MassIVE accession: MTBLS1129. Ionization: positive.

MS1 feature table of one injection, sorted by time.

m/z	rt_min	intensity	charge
371.224	8.01	4.0e3	-
383.279	8.01	3.6e3	-
377.241	8.02	1.8e4	1
791.569	8.02	1.0e4	-
750.536	8.02	8.2e3	-
564.339	8.02	7.9e3	-
562.424	8.02	5.7e3	-
767.570	8.02	3.6e3	-
772.500	8.02	3.4e3	-
496.375	8.02	1.5e4	1
760.868	8.02	9.8e3	-
518.355	8.02	8.1e3	1
184.072	8.03	1.5e4	-
364.263	8.04	3.2e3	-
560.406	8.04	1.5e4	1
533.388	8.05	1.1e4	-
247.167	8.05	3.5e3	-
744.576	8.06	6.0e3	-
794.585	8.06	3.6e3	-
789.621	8.07	7.9e3	-
564.437	8.09	1.7e4	1
104.106	8.09	3.9e3	-
372.292	8.09	1.7e4	1
586.420	8.09	1.5e4	1
466.535	8.09	3.9e3	1
794.568	8.10	4.8e3	-
236.070	8.10	4.3e3	-
540.534	8.11	1.2e4	1
229.139	8.11	4.0e3	-
217.107	8.12	4.2e3	-
546.392	8.13	2.2e4	1
339.287	8.14	1.7e4	1
625.391	8.14	2.2e4	1
568.373	8.14	1.3e4	-
413.266	8.14	1.1e4	1
794.574	8.14	9.9e3	-
301.076	8.14	6.9e3	1
713.446	8.14	5.5e3	-
569.384	8.14	5.2e3	-
797.518	8.14	4.9e3	-
341.180	8.14	4.8e3	-
305.158	8.14	3.9e3	-
247.244	8.14	3.8e3	-
610.416	8.14	3.6e3	-
798.540	8.15	2.3e4	-
725.830	8.15	2.1e4	-
898.552	8.15	2.1e4	1
792.565	8.15	2.1e4	-
740.532	8.15	2.0e4	1
265.253	8.15	1.9e4	1
380.208	8.15	1.8e4	1
846.539	8.15	1.8e4	1
753.586	8.15	1.6e4	-
814.570	8.15	1.6e4	1
854.565	8.15	1.5e4	1
802.536	8.15	1.3e4	-
816.585	8.15	1.2e4	1
666.482	8.15	1.2e4	1
728.523	8.15	1.1e4	1
783.217	8.15	1.1e4	1
793.556	8.15	1.0e4	-
780.837	8.15	1.0e4	-
796.623	8.15	8.8e3	1
437.197	8.15	8.4e3	1
915.543	8.15	7.8e3	1
876.570	8.15	6.4e3	1
567.368	8.15	6.2e3	-
764.547	8.15	6.1e3	-
818.598	8.15	4.7e3	-
721.472	8.15	4.2e3	-
599.504	8.15	4.1e3	1
824.551	8.15	3.6e3	-
625.518	8.15	3.6e3	1
457.399	8.15	3.4e3	-
805.210	8.15	6.8e3	-
840.586	8.15	5.1e3	-
803.522	8.15	3.5e3	-
415.219	8.16	4.0e3	-
283.265	8.16	3.2e3	-
889.527	8.17	1.6e4	1
670.421	8.17	4.1e3	-
383.313	8.17	4.1e3	1
612.439	8.19	6.8e3	1
365.303	8.20	8.2e3	1
788.613	8.21	1.6e4	-
590.452	8.21	7.4e3	1
681.577	8.21	4.6e3	1
383.203	8.21	7.0e3	-
651.567	8.22	5.3e3	1
473.298	8.23	1.6e4	1
451.317	8.23	1.2e4	1
719.628	8.25	1.1e4	1
904.476	8.25	3.9e3	-
445.337	8.25	3.4e3	-
718.546	8.25	3.2e3	-
354.284	8.26	6.2e3	-
236.073	8.26	4.4e3	-
341.304	8.26	4.5e3	-
229.139	8.27	6.0e3	-
217.107	8.27	4.5e3	-
472.366	8.27	3.5e3	-
744.559	8.28	9.1e3	-
512.502	8.28	5.2e3	1
472.359	8.28	3.4e3	-
236.070	8.29	4.5e3	-
494.564	8.30	7.3e3	1
336.324	8.30	5.0e3	1
229.142	8.30	6.6e3	-
406.263	8.30	4.3e3	-
705.585	8.31	1.8e4	-
568.429	8.31	9.3e3	1
569.425	8.31	3.3e3	-
217.104	8.31	4.9e3	-
236.073	8.32	4.6e3	-
340.230	8.32	3.6e3	-
740.522	8.33	3.5e3	-
706.590	8.33	5.5e3	-
472.363	8.34	3.7e3	-
372.292	8.35	1.6e4	1
610.576	8.36	3.2e3	-
429.316	8.37	5.9e3	1
312.089	8.37	3.2e3	-
341.304	8.37	1.3e4	1
633.151	8.39	3.2e3	-
236.070	8.41	4.4e3	-
220.023	8.43	4.2e3	-
229.139	8.43	6.2e3	-
776.585	8.45	6.3e3	-
706.588	8.45	3.8e3	-
236.073	8.46	4.4e3	1
732.559	8.47	2.1e4	1
737.516	8.47	5.6e3	1
567.376	8.48	8.0e3	1
688.536	8.48	2.1e4	1
693.491	8.48	9.6e3	1
284.297	8.51	1.4e4	-
332.335	8.51	1.0e4	-
280.099	8.51	7.1e3	-
312.326	8.51	5.3e3	-
366.376	8.51	4.9e3	-
649.465	8.51	1.7e4	1
441.356	8.51	1.1e4	1
236.070	8.51	4.9e3	-
708.505	8.52	1.9e4	1
522.595	8.52	1.2e4	1
685.435	8.52	9.9e3	1
584.487	8.52	4.8e3	1
471.333	8.52	4.2e3	-
607.387	8.52	3.4e3	1
628.516	8.52	3.3e3	1
556.457	8.52	2.1e4	1
359.241	8.52	4.9e3	-
540.462	8.52	4.6e3	1
383.278	8.52	3.8e3	-
517.386	8.53	2.2e4	1
788.610	8.53	9.2e3	-
473.361	8.53	7.2e3	1
512.427	8.53	6.4e3	1
229.142	8.53	7.5e3	-
512.433	8.53	6.1e3	1
406.264	8.53	4.1e3	-
229.139	8.54	7.4e3	-
261.130	8.55	5.5e3	-
147.931	8.55	3.4e3	-
149.081	8.56	4.1e3	-
166.104	8.59	4.7e3	-
793.592	8.59	5.4e3	-
247.167	8.59	4.1e3	-
167.032	8.59	3.4e3	-
413.472	8.60	1.5e4	-
149.023	8.60	1.3e4	-
429.241	8.60	5.1e3	1
121.028	8.60	3.6e3	-
792.587	8.62	1.2e4	-
689.558	8.63	6.7e3	-
236.073	8.63	4.4e3	-
401.341	8.65	1.4e4	1
357.137	8.65	7.0e3	-
248.055	8.65	4.1e3	-
136.021	8.65	4.0e3	-
234.040	8.65	1.9e4	-
425.214	8.65	5.0e3	1
814.569	8.66	2.3e4	1
711.538	8.66	7.2e3	1
768.578	8.66	6.3e3	1
166.106	8.66	4.6e3	-
804.839	8.66	4.5e3	-
850.548	8.66	4.3e3	-
649.465	8.66	3.2e3	-
833.586	8.66	3.2e3	-
828.551	8.66	6.1e3	1
220.023	8.66	6.1e3	-
349.183	8.66	3.8e3	-
481.284	8.67	4.4e3	1
403.239	8.67	3.9e3	1
459.301	8.67	9.5e3	1
217.104	8.67	5.7e3	-
383.203	8.67	3.5e3	-
217.107	8.69	5.3e3	-
236.073	8.69	3.9e3	-
767.576	8.70	1.9e4	-
229.139	8.74	6.7e3	-
166.103	8.75	4.5e3	-
550.628	8.76	7.8e3	1
321.313	8.76	6.3e3	1
367.316	8.76	4.1e3	-
236.070	8.76	3.9e3	1
756.550	8.78	3.3e3	-
217.107	8.79	5.3e3	-
785.585	8.81	2.1e4	-
217.104	8.81	5.1e3	-
754.535	8.82	1.4e4	1
441.297	8.87	5.3e3	1
419.315	8.87	4.2e3	-
229.139	8.89	5.7e3	-
521.509	8.92	4.0e3	1
560.498	8.93	5.2e3	1
520.509	8.93	1.3e4	-
217.107	8.93	5.0e3	-
706.534	8.97	6.1e3	-
209.204	9.00	1.7e4	-
332.335	9.00	9.3e3	-
312.327	9.00	8.0e3	-
280.098	9.00	7.4e3	-
310.313	9.00	7.2e3	-
318.931	9.00	3.1e3	-
149.931	9.04	6.3e3	-
229.142	9.15	4.9e3	-
147.931	9.19	6.1e3	-
229.139	9.22	4.7e3	-
147.928	9.24	4.8e3	-
217.104	9.24	5.7e3	-
405.265	9.30	6.3e3	-
147.930	9.36	4.4e3	-
220.023	9.37	4.8e3	-
229.142	9.37	5.7e3	-
229.139	9.46	5.3e3	-
429.371	9.46	4.1e3	1
217.104	9.46	6.0e3	-
209.203	9.50	1.5e4	-
312.329	9.50	7.0e3	-
310.313	9.50	6.5e3	-
393.210	9.50	5.0e3	-
167.993	9.50	3.7e3	-
761.587	9.52	4.7e3	-
147.932	9.52	4.2e3	-
229.142	9.52	8.0e3	-
569.372	9.56	1.2e4	1
553.628	9.56	1.2e4	-
109.076	9.63	5.0e3	-
217.104	9.63	7.5e3	-
229.139	9.66	6.6e3	-
166.107	9.67	5.0e3	-
405.256	9.68	8.2e3	-
326.288	9.71	3.4e3	-
229.142	9.80	6.4e3	-
220.023	9.85	5.0e3	-
229.142	9.88	6.8e3	-
811.600	9.88	6.7e3	-
236.073	9.92	3.8e3	-
229.139	9.96	7.0e3	-
216.919	10.00	2.0e4	-
194.154	10.00	8.4e3	-
141.000	10.00	6.7e3	-
167.994	10.00	5.0e3	-
346.257	10.00	4.6e3	-
132.054	10.00	3.8e3	-
236.070	10.01	4.9e3	-
405.260	10.01	1.2e4	-
810.596	10.03	1.6e4	-
832.580	10.03	1.5e4	1
444.329	10.04	3.7e3	-
137.107	10.05	3.3e3	-
149.081	10.07	4.3e3	-
217.107	10.09	9.1e3	-
722.550	10.10	3.9e3	1
532.385	10.12	8.2e3	1
229.142	10.14	7.8e3	-
123.091	10.15	1.1e4	-
220.023	10.16	5.2e3	1
217.104	10.16	9.5e3	-
558.483	10.16	7.8e3	1
518.494	10.16	6.3e3	1
110.071	10.19	5.1e3	-
125.084	10.22	1.8e4	-
217.104	10.22	9.3e3	-
806.571	10.22	3.5e3	-
430.378	10.22	2.0e4	1
229.139	10.25	7.6e3	-
217.107	10.28	8.5e3	-
217.104	10.41	8.4e3	-
229.139	10.43	6.8e3	-
147.932	10.46	3.4e3	-
220.023	10.47	5.3e3	1
138.102	10.50	6.3e3	-
150.102	10.50	5.0e3	-
284.298	10.50	1.7e4	-
338.346	10.50	9.7e3	1
370.359	10.50	8.8e3	-
310.315	10.50	7.1e3	-
393.213	10.50	6.6e3	-
280.098	10.50	5.5e3	-
167.993	10.50	4.3e3	-
102.128	10.51	1.8e4	1
111.091	10.51	8.5e3	1
274.273	10.51	3.2e3	-
724.569	10.53	6.9e3	-
97.076	10.53	4.4e3	-
437.195	10.56	5.0e3	-
236.073	10.57	9.4e3	-
338.339	10.57	3.2e3	1
229.142	10.58	7.3e3	-
218.151	10.58	4.4e3	-
106.059	10.58	2.2e4	-
669.415	10.58	2.2e4	1
121.966	10.58	1.2e4	-
359.240	10.58	1.0e4	-
217.107	10.58	9.2e3	-
713.443	10.58	8.0e3	1
166.106	10.58	7.8e3	-
100.112	10.58	5.7e3	-
326.875	10.58	5.4e3	-
301.076	10.58	4.9e3	-
158.964	10.59	1.7e4	-
165.112	10.59	1.5e4	-
148.087	10.59	7.8e3	-
123.963	10.59	5.4e3	-
189.114	10.59	5.3e3	-
421.207	10.59	4.5e3	-
261.130	10.59	2.1e4	-
802.534	10.59	2.0e4	-
305.157	10.59	1.9e4	-
918.544	10.59	1.3e4	-
523.855	10.59	9.1e3	-
620.436	10.59	7.8e3	-
880.579	10.59	3.2e3	-
858.590	10.60	2.1e4	1
818.594	10.60	2.1e4	-
884.599	10.60	1.9e4	-
912.521	10.60	1.4e4	-
856.573	10.60	1.3e4	-
896.541	10.60	1.1e4	-
309.088	10.60	7.3e3	-
710.587	10.60	6.0e3	-
922.554	10.60	4.8e3	-
474.832	10.60	1.9e4	-
494.809	10.60	1.8e4	-
761.080	10.60	1.7e4	-
198.940	10.60	1.3e4	-
810.887	10.60	1.3e4	-
842.518	10.60	1.2e4	-
385.901	10.60	1.1e4	-
328.898	10.60	7.9e3	-
257.939	10.60	7.5e3	-
544.339	10.60	7.0e3	-
393.213	10.60	6.6e3	-
218.908	10.60	5.8e3	-
784.865	10.60	5.4e3	-
868.530	10.60	5.1e3	-
784.066	10.60	4.7e3	-
319.194	10.61	2.4e4	-
689.558	10.61	2.3e4	1
464.747	10.61	2.2e4	1
385.755	10.61	2.1e4	2
232.927	10.61	2.1e4	-
410.761	10.61	2.0e4	2
730.535	10.61	1.9e4	-
321.209	10.61	1.8e4	-
362.259	10.61	1.8e4	2
716.516	10.61	1.8e4	-
502.292	10.61	1.8e4	-
413.786	10.61	1.7e4	2
797.622	10.61	1.6e4	-
753.542	10.61	1.5e4	-
364.258	10.61	1.4e4	-
380.265	10.61	1.4e4	-
764.056	10.61	1.4e4	1
463.740	10.61	1.4e4	2
731.602	10.61	1.4e4	-
729.584	10.61	1.4e4	-
780.062	10.61	1.3e4	-
361.271	10.61	1.3e4	-
383.787	10.61	1.3e4	2
386.760	10.61	1.2e4	-
750.039	10.61	1.2e4	-
779.048	10.61	1.1e4	-
426.319	10.61	1.1e4	2
404.787	10.61	1.1e4	-
395.758	10.61	1.1e4	2
416.781	10.61	1.0e4	-
736.586	10.61	1.0e4	-
773.615	10.61	1.0e4	-
477.756	10.61	1.0e4	-
792.059	10.61	9.7e3	-
583.506	10.61	9.3e3	-
336.221	10.61	9.1e3	-
822.637	10.61	8.7e3	-
717.583	10.61	8.7e3	-
548.405	10.61	8.7e3	-
776.061	10.61	8.5e3	1
